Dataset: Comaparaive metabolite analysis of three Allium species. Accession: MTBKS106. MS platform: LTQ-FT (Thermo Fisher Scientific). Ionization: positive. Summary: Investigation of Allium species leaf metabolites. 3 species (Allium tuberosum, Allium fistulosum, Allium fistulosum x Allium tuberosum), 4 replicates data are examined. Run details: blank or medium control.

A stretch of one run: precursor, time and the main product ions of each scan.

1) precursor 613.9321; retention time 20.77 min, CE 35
strong (>30%): 558.239
medium (5-30%): 448.167

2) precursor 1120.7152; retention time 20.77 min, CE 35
strong (>30%): 990.077 878.076
medium (5-30%): 889.825 778.251 858.157 767.110 678.055 554.123 969.750
weak (<5%): 667.115 616.217

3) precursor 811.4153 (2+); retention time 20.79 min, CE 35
strong (>30%): 736.602 680.093
medium (5-30%): 788.120 737.562 1164.585 722.662 1165.537 680.984 793.297 665.799 1221.543 666.504 1065.500 801.765
weak (<5%): 789.053 1222.576 1066.513

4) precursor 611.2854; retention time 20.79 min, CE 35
strong (>30%): 449.217 398.225 448.243 397.206
medium (5-30%): 578.264 450.229 399.324 366.184 437.117 195.036 579.361 436.171 369.203 196.175 365.276 368.244 236.095
weak (<5%): 237.116 592.454 367.218 593.379

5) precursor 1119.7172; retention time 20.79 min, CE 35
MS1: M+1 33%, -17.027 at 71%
strong (>30%): 1088.858 1098.787 1075.071
medium (5-30%): 973.658

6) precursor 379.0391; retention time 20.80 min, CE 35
strong (>30%): 311.022 310.141

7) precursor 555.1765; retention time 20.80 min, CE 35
strong (>30%): 372.006 543.190 371.008 536.617 537.524 508.995 539.851 511.802 538.351 540.635 521.069
medium (5-30%): 533.585 520.263 542.588 530.223 460.844 526.686 525.538 548.294 505.937 356.071 531.253 519.405 407.170 455.014 498.463 477.904 524.842 528.163 489.925 491.196 534.970 462.134 452.343 510.200 491.890

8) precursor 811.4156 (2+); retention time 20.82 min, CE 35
strong (>30%): 736.575 680.103
medium (5-30%): 788.118 737.474 1164.530 722.624 681.054 1165.563 1221.587 665.749 793.522 801.732 1065.515 728.147
weak (<5%): 666.604

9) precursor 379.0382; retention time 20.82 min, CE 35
strong (>30%): 310.939 309.969

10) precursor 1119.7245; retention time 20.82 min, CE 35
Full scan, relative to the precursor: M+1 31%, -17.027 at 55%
strong (>30%): 1039.755 936.526 942.483 1029.149
medium (5-30%): 649.175

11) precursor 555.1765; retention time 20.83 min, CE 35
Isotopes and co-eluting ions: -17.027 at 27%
strong (>30%): 372.061 508.748 371.162 519.715
medium (5-30%): 539.925 538.215 490.574 355.035 356.063 511.405 543.219 530.766 536.232 518.877 542.281 524.995 513.803 549.522 509.558 466.794 528.065 425.275 537.099 531.745 396.203 267.970 523.264 174.172 485.079 468.657 495.815 547.483 525.848 494.934 484.409 482.103

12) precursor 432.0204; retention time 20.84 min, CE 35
strong (>30%): 415.053 415.991 414.262 399.109 400.154 413.090
medium (5-30%): 386.065 411.159 395.946 283.730 385.443
weak (<5%): 424.083 361.099 344.228 417.012

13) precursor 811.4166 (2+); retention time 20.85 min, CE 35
strong (>30%): 736.597 680.080
medium (5-30%): 737.547 1164.545 788.111 722.653 1165.589 666.488 680.899 1065.423 1221.555 665.806 793.770 793.042 789.158 801.633
weak (<5%): 727.826 994.507

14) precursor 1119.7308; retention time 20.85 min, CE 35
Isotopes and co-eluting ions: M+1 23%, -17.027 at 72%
strong (>30%): 978.383 1096.509 1008.399

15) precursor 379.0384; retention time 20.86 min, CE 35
strong (>30%): 310.964 310.040

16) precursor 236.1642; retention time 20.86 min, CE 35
strong (>30%): 166.056 86.077
medium (5-30%): 87.117 151.187

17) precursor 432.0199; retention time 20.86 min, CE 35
strong (>30%): 415.108 416.118 414.216 399.033 413.080 400.118
medium (5-30%): 385.412 348.972 404.764
weak (<5%): 423.047 396.265 418.302

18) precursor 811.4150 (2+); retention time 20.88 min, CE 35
strong (>30%): 736.593 680.084
medium (5-30%): 737.502 1164.582 722.611 787.816 1165.581 788.589 793.186 666.542 1065.445 1221.543 681.055 794.207 801.700 665.779
weak (<5%): 994.484 1222.648 727.769

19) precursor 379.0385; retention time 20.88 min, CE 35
strong (>30%): 310.989 310.000

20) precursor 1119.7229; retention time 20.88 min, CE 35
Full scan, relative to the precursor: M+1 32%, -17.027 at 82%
strong (>30%): 501.391 1102.740
medium (5-30%): 1060.318

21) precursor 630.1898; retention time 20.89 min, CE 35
strong (>30%): 615.727 583.733 614.353 549.007 446.826 594.895 484.942 373.023 370.873 357.058
medium (5-30%): 580.426 223.128 225.055 611.679 372.069 207.063 253.001 600.715 584.383 558.008 266.979 281.089 555.694 540.866 454.904 574.034 499.501 587.551 320.385 297.187 224.013 593.985 355.040 342.997 483.347 341.681

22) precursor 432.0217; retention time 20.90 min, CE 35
strong (>30%): 415.012 416.057 413.993 399.059 413.082 400.145
medium (5-30%): 396.178 417.180 385.279
weak (<5%): 422.916

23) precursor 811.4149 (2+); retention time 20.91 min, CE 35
strong (>30%): 736.578 680.085
medium (5-30%): 737.503 788.114 1164.603 1165.560 681.006 722.741 793.275 1221.572 666.454 665.814 1065.498
weak (<5%): 788.916 802.029 794.149 1222.506

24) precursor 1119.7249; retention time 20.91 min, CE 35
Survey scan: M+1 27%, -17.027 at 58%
strong (>30%): 1104.011 609.368
medium (5-30%): 1101.653

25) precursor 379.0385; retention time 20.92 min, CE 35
strong (>30%): 311.060 310.049

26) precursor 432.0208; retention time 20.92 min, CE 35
strong (>30%): 415.062 399.086 416.167 413.054 400.141
medium (5-30%): 414.100 396.282 422.944 343.155 387.962
weak (<5%): 416.991

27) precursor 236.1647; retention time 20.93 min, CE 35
strong (>30%): 166.109 86.078
medium (5-30%): 87.053 151.135
weak (<5%): 221.163

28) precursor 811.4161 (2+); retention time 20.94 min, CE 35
strong (>30%): 736.611 680.091
medium (5-30%): 788.098 1164.566 737.552 666.069 681.039 722.535 1165.539 801.721 793.101 1221.589 1166.619
weak (<5%): 1065.464 794.101

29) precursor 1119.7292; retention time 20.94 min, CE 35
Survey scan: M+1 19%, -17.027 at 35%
strong (>30%): 955.754 1106.546 1061.683 1103.869
medium (5-30%): 1058.531

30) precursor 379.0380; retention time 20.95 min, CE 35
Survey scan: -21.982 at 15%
strong (>30%): 310.990 310.006
